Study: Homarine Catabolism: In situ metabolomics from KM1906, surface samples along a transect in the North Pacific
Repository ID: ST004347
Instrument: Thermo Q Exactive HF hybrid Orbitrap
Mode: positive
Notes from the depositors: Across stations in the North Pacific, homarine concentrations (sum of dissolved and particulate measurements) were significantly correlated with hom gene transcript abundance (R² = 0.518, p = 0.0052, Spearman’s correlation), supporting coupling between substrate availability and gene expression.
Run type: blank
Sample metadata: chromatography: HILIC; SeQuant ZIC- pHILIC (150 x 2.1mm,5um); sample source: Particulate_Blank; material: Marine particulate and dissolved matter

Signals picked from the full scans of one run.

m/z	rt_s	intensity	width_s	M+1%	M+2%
465.926	846	1.3e7	25	17	31
248.022	846	1.1e7	22	-	-
391.958	846	6.1e6	29	17	27
593.004	846	5.7e6	19	11	22
363.016	846	5.5e6	21	-	-
580.920	846	5.4e6	23	19	38
478.010	846	5.1e6	20	7	17
695.914	846	5.0e6	20	22	45
276.965	846	4.9e6	37	-	-
350.932	846	4.1e6	28	17	25
707.998	846	4.1e6	18	20	29
292.942	846	2.1e6	34	-	-
366.910	846	2.1e6	28	-	-
822.991	846	1.9e6	18	30	34
481.904	846	1.8e6	26	-	-
810.908	846	1.7e6	20	26	54
218.975	846	1.7e6	49	-	-
368.943	846	1.6e6	28	15	26
494.869	846	1.5e6	27	29	48
294.975	846	1.4e6	36	-	-
596.897	846	1.4e6	21	6	23
367.959	846	1.1e6	25	15	-
448.899	846	1.0e6	25	-	-
203.998	846	9.1e5	48	-	-
711.891	846	8.8e5	23	-	-
460.983	846	7.7e5	20	-	-
765.495	846	7.7e5	13	70	24
650.501	846	7.5e5	16	54	17
575.977	846	7.5e5	19	-	-
407.936	846	6.3e5	28	-	-
469.918	846	5.0e5	25	9	-
236.985	846	4.5e5	48	-	-
510.847	846	3.7e5	29	-	-
826.885	846	3.4e5	20	-	-
584.913	846	3.4e5	20	-	-
345.989	846	3.1e5	18	-	-
103.051	846	3.1e5	28	-	-
450.896	846	3.1e5	27	-	-
713.888	846	3.0e5	18	-	-
609.863	846	2.8e5	24	-	-
310.953	846	2.8e5	30	-	-
511.895	846	2.6e5	34	29	-
759.452	846	2.6e5	7	-	-
678.887	846	2.3e5	20	30	48
577.973	846	2.2e5	15	-	-
568.836	846	2.2e5	27	46	-
760.451	846	2.1e5	12	46	-
625.840	846	2.1e5	20	-	-
701.956	846	2.1e5	13	-	-
814.902	846	2.0e5	18	-	-
563.893	846	2.0e5	17	-	-
230.995	847	3.1e6	23	-	-
823.492	847	2.1e5	8	45	-
135.032	848	2.1e5	21	-	-
133.028	849	2.3e7	26	-	-
94.046	849	4.9e6	164	-	-
317.991	849	2.3e6	37	-	-
278.961	849	1.0e6	36	-	-
250.018	849	1.0e6	23	-	-
333.969	849	9.3e5	34	-	-
293.991	849	7.5e5	28	-	-
319.988	849	4.8e5	37	-	-
464.877	849	2.5e5	26	-	-
365.011	849	6.5e5	20	-	-
222.008	849	3.2e5	48	-	-
369.955	849	2.9e5	23	-	-
368.905	849	2.7e5	28	-	-
249.020	849	2.4e5	20	-	-
295.976	849	2.1e5	35	-	-
483.899	851	3.7e5	26	-	-
100.076	851	2.5e5	122	-	-
112.062	851	2.0e5	13	-	-
421.902	855	2.2e5	40	-	-
244.024	856	6.9e6	49	13	17
137.983	856	4.6e5	36	-	-
161.970	856	2.9e5	48	-	-
422.898	856	2.7e5	40	-	-
83.061	857	5.7e5	95	-	-
260.001	858	1.5e6	48	8	-
221.008	859	2.4e6	48	-	-
265.004	860	4.8e5	59	-	-
470.883	860	3.0e5	40	20	-
252.977	861	2.5e5	36	-	-
82.538	864	4.1e5	36	-	-
179.981	864	3.1e5	48	-	-
212.095	865	1.9e6	56	-	-
223.005	865	3.9e5	48	-	-
144.982	865	3.9e5	603	-	-
250.988	866	7.5e6	124	-	-
202.997	866	7.4e6	49	-	-
204.995	866	1.1e6	48	-	-
338.342	866	9.0e5	242	24	-
177.948	867	2.5e5	48	-	-
268.014	867	5.0e5	95	-	-
384.934	872	3.5e5	53	-	-
104.071	873	3.8e5	21	-	-
75.056	875	3.7e5	147	-	-
95.044	876	4.4e5	13	-	-
284.004	876	3.1e5	62	28	-
104.071	877	5.3e5	12	-	-
224.979	877	3.0e5	104	-	-
242.977	877	2.3e5	86	-	-
239.139	877	2.2e5	170	-	-
258.955	877	2.1e5	114	-	-
276.196	877	6.1e5	638	-	-
348.967	879	2.2e5	74	-	-
296.046	884	1.0e6	205	-	-
61.040	884	5.5e5	36	-	-
62.061	884	3.8e5	26	-	-
83.061	888	4.4e5	4	-	-
116.002	888	2.5e5	10	-	-
104.071	894	4.5e5	13	-	-
61.040	896	5.5e5	29	-	-
95.044	898	4.3e5	19	-	-
112.062	900	2.6e5	15	-	-
62.061	901	4.0e5	65	-	-
104.071	911	4.6e5	14	-	-
84.012	911	4.2e5	121	-	-
95.044	920	4.1e5	11	-	-
75.056	932	3.6e5	54	-	-
95.044	933	4.1e5	49	-	-
166.065	942	1.6e6	451	-	-
104.071	946	4.7e5	51	-	-
83.061	953	5.3e5	289	-	-
112.062	954	2.6e5	16	-	-
74.097	955	2.3e6	652	-	-
118.087	955	8.2e5	64	7	-
100.076	956	2.5e5	376	-	-
62.061	963	3.8e5	116	-	-
118.035	967	2.8e5	101	-	-
104.071	968	4.6e5	46	-	-
140.004	968	3.5e5	43	-	-
95.050	969	2.2e5	50	-	-
82.538	970	4.3e5	95	-	-
149.023	973	5.3e5	646	-	-
155.982	984	7.8e5	121	-	-
61.040	986	6.0e5	94	-	-
140.004	993	3.5e5	39	-	-
92.037	994	3.9e5	214	-	-
95.044	1004	4.1e5	80	-	-
101.026	1008	2.5e5	8	-	-
118.035	1018	2.9e5	74	-	-
88.076	1021	2.9e5	112	-	-
104.071	1022	3.9e5	19	-	-
95.050	1026	2.0e5	14	-	-
60.045	1027	5.2e5	229	-	-
158.015	1032	4.2e5	164	-	-
75.056	1035	3.9e5	100	-	-
112.062	1038	2.6e5	15	-	-
318.112	1045	3.3e5	443	23	-
104.071	1046	4.2e5	41	-	-
122.007	1051	4.1e5	177	-	-
140.004	1051	3.9e5	135	-	-
82.538	1052	4.0e5	108	-	-
165.068	1056	1.3e6	451	-	-
75.056	1062	4.0e5	23	-	-
95.044	1066	4.0e5	42	-	-
125.045	1066	2.4e5	446	-	-
164.067	1070	1.1e7	452	-	-
257.933	1070	2.6e6	14	-	-
344.929	1070	3.8e5	14	-	-
303.902	1070	3.2e5	14	14	17
274.960	1070	2.1e5	13	-	-
126.041	1087	2.0e5	448	-	-
185.127	1092	2.6e6	27	-	-
118.087	1092	7.9e5	122	-	-
269.011	1092	3.3e5	434	-	-
95.050	1092	2.6e5	65	-	-
122.007	1093	4.3e5	73	-	-
88.076	1096	3.1e5	94	-	-
95.050	1096	2.2e5	9	-	-
75.056	1098	4.5e5	67	-	-
61.040	1101	6.8e5	36	-	-
104.071	1101	4.3e5	100	-	-
102.022	1101	4.0e5	275	-	-
116.002	1107	3.6e5	35	-	-
95.050	1107	2.1e5	5	-	-
226.021	1109	2.1e5	404	-	-
61.040	1114	6.2e5	34	-	-
112.062	1115	2.5e5	15	-	-
62.061	1121	3.6e5	91	-	-
125.038	1123	3.8e6	451	-	-
124.041	1123	3.3e6	453	-	-
181.031	1123	2.2e6	439	-	-
197.009	1123	1.1e6	437	14	-
95.050	1123	2.8e5	52	-	-
119.069	1123	2.1e5	410	-	-
239.022	1129	4.2e5	331	-	-
122.007	1133	3.7e5	9	-	-
82.538	1142	4.1e5	71	-	-
60.045	1150	6.2e5	109	-	-
95.044	1151	4.1e5	62	-	-
118.087	1154	8.0e5	42	-	-
183.029	1154	6.5e5	438	-	-
180.045	1154	5.0e5	446	-	-
165.071	1154	3.7e5	448	-	-
75.056	1155	4.0e5	20	-	-
94.546	1155	3.0e5	135	-	-
240.998	1160	2.1e5	382	-	-
231.983	1162	3.1e5	304	-	-
